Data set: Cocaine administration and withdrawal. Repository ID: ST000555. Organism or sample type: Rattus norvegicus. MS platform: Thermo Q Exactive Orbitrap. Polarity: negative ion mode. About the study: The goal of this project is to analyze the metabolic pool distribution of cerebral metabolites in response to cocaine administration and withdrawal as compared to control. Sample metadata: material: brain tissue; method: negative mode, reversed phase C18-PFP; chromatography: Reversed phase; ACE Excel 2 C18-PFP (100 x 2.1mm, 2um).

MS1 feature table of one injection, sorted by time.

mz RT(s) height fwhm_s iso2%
434.2 125 6.8e3 2 -
221.2 125 6.6e3 2 -
653.0 126 2.7e4 2 -
376.7 126 2.0e4 1 -
675.2 126 1.3e4 3 -
314.3 126 5.5e3 3 -
689.8 126 2.0e4 3 -
181.1 126 1.6e4 2 -
537.1 126 1.2e4 4 -
864.1 126 1.0e4 2 -
399.2 126 7.2e3 3 -
677.2 126 6.7e3 2 -
539.2 126 5.8e3 2 -
260.2 127 2.7e4 2 -
348.1 127 7.5e3 3 -
212.1 127 5.7e3 3 -
551.3 127 1.7e4 2 -
544.9 127 1.5e4 2 -
577.2 127 5.6e3 3 -
201.0 127 5.5e3 4 -
587.2 127 1.1e4 3 -
617.1 127 9.8e3 2 -
906.2 127 5.6e3 3 -
914.2 127 5.4e3 2 -
913.3 127 5.4e3 4 -
727.1 128 3.4e4 3 23
598.0 128 2.9e4 2 17
943.9 128 2.3e4 2 -
671.9 128 1.5e4 1 -
737.3 128 1.4e4 2 18
615.0 128 1.3e4 2 -
811.0 128 9.1e3 2 -
812.0 128 8.8e3 2 -
378.2 128 8.4e3 2 -
153.1 128 7.9e3 2 -
481.4 128 7.2e3 2 -
613.2 128 6.9e3 2 -
699.1 128 6.1e3 2 -
751.8 128 3.8e4 2 -
796.8 128 2.1e4 2 -
798.0 128 1.8e4 2 -
454.1 128 1.7e4 3 -
392.1 128 1.6e4 2 -
720.0 128 1.5e4 3 -
387.1 128 1.5e4 3 -
524.0 128 1.2e4 4 -
717.2 128 1.0e4 3 -
315.2 128 9.8e3 4 -
681.1 128 9.8e3 4 -
794.9 128 8.7e3 4 -
394.2 128 8.5e3 2 -
801.0 128 7.6e3 2 -
734.8 128 7.3e3 2 -
393.2 128 7.1e3 3 -
270.2 128 7.1e3 3 -
940.3 128 6.6e3 5 -
342.2 128 6.5e3 5 -
372.2 128 6.4e3 5 -
529.3 128 5.6e3 3 -
648.4 129 3.6e4 2 -
649.4 129 3.0e4 2 -
396.2 129 2.6e4 2 -
603.8 129 2.4e4 2 -
859.3 129 2.3e4 2 -
254.1 129 1.8e4 2 -
647.5 129 1.8e4 2 -
625.2 129 1.6e4 3 -
773.1 129 1.4e4 2 -
335.2 129 1.3e4 3 -
415.1 129 1.2e4 2 -
726.3 129 1.1e4 2 -
455.2 129 1.0e4 2 -
968.8 129 8.1e3 2 -
895.3 129 7.5e3 2 -
603.1 129 7.5e3 2 -
558.3 129 6.3e3 3 -
863.1 129 5.5e3 5 -
750.1 129 5.5e3 3 -
936.8 129 5.5e3 5 -
282.2 129 5.4e3 2 -
275.1 129 2.2e4 2 -
588.1 129 2.0e4 2 -
438.2 129 2.0e4 2 -
596.3 129 1.6e4 2 -
730.7 129 1.5e4 2 -
626.9 129 1.3e4 2 -
306.2 129 1.2e4 2 -
761.0 129 1.2e4 2 -
563.1 129 1.2e4 5 -
658.3 129 1.1e4 4 -
665.3 129 9.9e3 4 -
520.3 129 8.8e3 7 -
398.2 129 8.3e3 2 -
316.3 129 7.6e3 3 -
388.2 129 7.2e3 5 -
883.7 129 7.1e3 5 -
692.1 129 7.0e3 5 -
810.1 129 6.5e3 6 -
910.1 129 6.4e3 4 -
401.1 129 6.4e3 2 -
